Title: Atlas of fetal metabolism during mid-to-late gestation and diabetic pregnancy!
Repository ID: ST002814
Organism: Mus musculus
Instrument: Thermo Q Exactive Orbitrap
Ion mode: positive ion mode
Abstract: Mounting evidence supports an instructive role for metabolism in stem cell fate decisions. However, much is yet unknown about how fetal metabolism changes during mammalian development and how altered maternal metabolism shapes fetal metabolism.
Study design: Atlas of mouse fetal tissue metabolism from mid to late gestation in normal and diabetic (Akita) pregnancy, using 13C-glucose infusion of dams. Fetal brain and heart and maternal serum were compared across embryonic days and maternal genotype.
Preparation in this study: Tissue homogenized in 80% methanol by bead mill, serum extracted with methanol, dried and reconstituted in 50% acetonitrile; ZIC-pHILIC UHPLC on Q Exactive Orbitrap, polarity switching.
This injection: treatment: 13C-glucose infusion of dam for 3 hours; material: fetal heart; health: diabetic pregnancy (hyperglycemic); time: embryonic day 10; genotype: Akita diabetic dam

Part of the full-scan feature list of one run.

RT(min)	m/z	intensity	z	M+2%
12.87	396.9169	1.6e4	-	-
12.87	80.0254	1.2e4	-	-
12.87	341.9429	6.2e3	-	-
12.87	395.9205	4.6e3	-	-
12.87	226.1597	4.1e3	-	-
12.87	118.1011	3.8e3	-	-
12.92	322.9108	1.6e4	-	-
12.92	190.1324	1.4e4	-	-
12.92	211.1174	1.2e4	-	-
12.92	167.0476	9.2e3	-	-
12.92	144.1136	8.8e3	-	-
12.92	79.0299	5.6e3	-	-
12.92	193.0023	3.8e3	-	-
12.99	189.1078	6.8e3	-	-
12.99	189.2035	4.2e3	-	-
13.10	145.1088	2.0e4	-	-
13.10	212.0789	7.0e3	-	-
13.10	118.0979	4.9e3	-	-
13.10	79.0034	4.9e3	-	-
13.10	392.9608	4.5e3	-	-
13.16	212.0506	8.4e3	-	-
13.16	336.9157	6.5e3	-	-
13.16	312.9874	4.8e3	-	-
13.16	118.0734	3.9e3	-	-
13.16	157.0806	3.8e3	-	-
13.22	319.9364	4.1e3	-	-
13.29	300.9293	6.4e3	-	-
13.34	400.8883	1.3e4	-	-
13.34	379.9001	4.3e3	-	-
13.34	272.2590	3.6e3	-	-
13.46	213.1852	3.9e3	-	-
13.52	363.9249	3.9e3	-	-
13.52	281.2672	3.7e3	-	-
13.59	204.0079	4.9e3	-	-
13.59	102.1285	3.9e3	-	-
13.59	242.1584	3.6e3	-	-
13.64	275.0916	1.5e4	-	-
13.64	100.0251	5.5e3	-	-
13.64	313.0010	5.5e3	-	-
13.64	344.8930	3.9e3	-	-
13.64	177.9579	3.7e3	-	-
13.64	315.1500	3.7e3	-	-
13.71	205.1190	3.8e3	-	-
13.76	212.1785	2.6e4	-	-
13.76	212.1396	9.2e3	-	-
13.76	142.0523	5.8e3	-	-
13.82	291.0692	1.4e4	-	-
13.82	258.2069	4.3e3	-	-
13.82	139.0758	3.6e3	-	-
13.89	101.0604	4.6e3	-	-
13.89	91.0546	4.0e3	-	-
13.94	257.9334	2.2e5	-	-
13.94	262.8888	6.9e4	-	-
13.94	274.9599	6.4e4	-	-
13.94	279.9154	3.5e4	-	-
13.94	284.8707	3.2e4	-	-
13.94	360.9069	9.5e3	-	-
13.94	325.8969	7.3e3	-	-
13.94	300.8447	6.7e3	-	-
13.94	344.9294	5.5e3	-	-
13.94	79.0145	5.3e3	-	-
13.94	469.0222	4.8e3	-	-
13.94	138.0667	3.7e3	-	-
14.00	306.8527	8.9e3	-	-
14.00	278.8626	6.5e3	-	-
14.00	303.9035	5.5e3	-	-
14.00	331.9448	5.1e3	-	-
14.00	325.8852	4.1e3	-	-
14.00	159.1023	4.0e3	-	-
14.06	212.0606	2.5e4	-	-
14.06	112.0512	4.1e3	-	-
14.06	155.9822	4.0e3	-	-
14.12	258.1202	8.1e4	1	-
14.12	141.0513	5.3e4	-	-
14.12	284.1974	1.8e4	-	-
14.12	212.1257	1.4e4	-	-
14.12	157.0290	1.3e4	-	-
14.12	405.8513	7.1e3	-	-
14.12	416.8739	5.7e3	-	-
14.12	167.1072	5.0e3	-	-
14.12	102.0669	4.6e3	-	-
14.12	355.9454	4.5e3	-	-
14.18	337.8997	1.4e5	-	-
14.18	354.9263	9.0e4	-	-
14.18	342.8551	3.6e4	-	-
14.18	359.8817	3.5e4	-	-
14.18	364.8371	2.6e4	-	-
14.18	400.8969	1.0e4	-	-
14.18	143.0489	9.0e3	-	-
14.18	386.8188	8.6e3	-	-
14.18	198.9439	7.3e3	-	-
14.18	403.9386	5.5e3	-	-
14.18	277.0955	4.1e3	-	-
14.24	212.1058	2.0e4	-	-
14.24	233.9682	1.0e4	-	-
14.24	240.9986	6.5e3	-	-
14.24	437.9260	5.0e3	-	-
14.24	275.9788	4.9e3	-	-
14.24	225.0208	4.8e3	-	-
14.24	212.9863	4.3e3	-	-
14.24	112.0764	3.8e3	-	-
14.24	204.1602	3.7e3	-	-
14.29	280.9845	7.5e3	-	-
14.29	260.9979	4.9e3	-	-
14.29	119.0861	4.1e3	-	-
14.35	197.0092	1.5e4	-	-
14.35	216.0485	9.9e3	-	-
14.35	223.9868	6.2e3	-	-
14.35	453.9037	5.5e3	-	-
14.41	118.1008	3.8e3	-	-
14.41	111.0811	3.6e3	-	-
14.47	294.0258	8.6e3	-	-
14.47	195.9749	8.2e3	-	-
14.47	256.9840	5.3e3	-	-
14.47	113.0968	4.2e3	-	-
14.53	274.9945	1.7e4	-	-
14.53	251.9787	1.3e4	-	-
14.53	150.0766	4.3e3	-	-
14.53	153.9582	4.3e3	-	-
14.53	195.0657	3.9e3	-	-
14.58	250.9948	2.0e4	-	-
14.58	346.9825	1.8e4	-	-
14.58	174.0014	1.2e4	-	-
14.58	304.9375	8.5e3	-	-
14.58	432.8885	7.0e3	-	-
14.58	116.0025	7.0e3	-	-
14.58	247.9834	5.8e3	-	-
14.58	259.9634	3.8e3	-	-
14.65	122.0069	4.7e4	1	-
14.65	351.9380	2.1e4	-	-
14.65	375.9383	1.6e4	-	-
14.65	274.0575	1.4e4	-	-
14.65	173.0174	8.9e3	-	-
14.65	373.9457	8.4e3	-	-
14.65	311.9455	6.5e3	-	-
14.65	325.9612	4.2e3	-	-
14.70	197.0175	4.0e4	-	-
14.70	193.0954	3.2e4	-	-
14.70	257.1540	3.1e4	-	-
14.70	198.0016	2.5e4	-	-
14.70	434.8929	1.9e4	-	-
14.70	378.9014	1.3e4	-	-
14.70	290.0352	1.1e4	-	-
14.70	240.0485	1.1e4	-	-
14.70	417.8660	9.7e3	-	-
14.70	277.9581	7.4e3	-	-
14.70	454.8705	6.7e3	-	-
14.70	269.0050	6.7e3	-	-
14.70	439.8491	6.1e3	-	-
14.70	257.9680	6.0e3	-	-
14.70	497.8890	5.5e3	-	-
14.70	115.1236	5.3e3	-	-
14.70	377.9261	4.4e3	-	-
14.70	394.9693	4.3e3	-	-
14.70	215.1581	4.0e3	-	-
14.70	203.9942	3.9e3	-	-
14.76	158.1656	2.9e5	1	-
14.76	239.9647	1.1e4	-	-
14.76	370.9827	9.6e3	-	-
14.76	261.9467	8.3e3	-	-
14.76	113.0716	3.6e3	-	-
14.82	209.0694	2.2e4	-	-
14.82	120.0242	9.5e3	-	-
14.82	178.9035	8.8e3	-	-
14.82	124.0044	6.7e3	-	-
14.82	316.9918	5.9e3	-	-
14.82	218.9367	4.5e3	-	-
14.82	437.9006	4.1e3	-	-
14.82	221.0747	4.0e3	-	-
14.88	116.0825	8.9e4	1	-
14.88	239.9330	1.2e4	-	-
14.88	212.0561	8.3e3	-	-
14.88	300.9235	7.9e3	-	-
14.88	199.9806	4.2e3	-	-
14.88	303.9035	4.0e3	-	-
14.94	137.9843	5.1e4	-	-
14.94	297.9612	2.6e4	-	-
14.94	212.1065	2.0e4	-	-
14.94	220.9258	1.8e4	-	-
14.94	163.0333	1.6e4	-	-
14.94	202.0691	7.3e3	-	-
14.94	212.0757	6.1e3	-	-
14.94	340.0296	4.6e3	-	-
14.94	376.8917	4.6e3	-	-
15.00	273.9606	3.2e4	-	-
15.00	219.9835	2.7e4	-	-
15.00	96.9581	1.8e4	-	-
15.00	223.9550	1.6e4	-	-
15.00	222.9215	1.5e4	-	-
15.00	274.9445	1.3e4	-	-
15.00	126.0531	8.9e3	-	-
15.00	452.8818	8.4e3	-	-
15.00	354.0365	7.4e3	-	-
15.00	356.0066	6.9e3	-	-
15.00	136.9467	6.7e3	-	-
15.00	219.9300	5.6e3	-	-
15.00	222.9467	5.0e3	-	-
15.00	536.8642	4.9e3	-	-
15.00	262.1441	3.7e3	-	-
15.05	374.9041	2.0e4	-	-
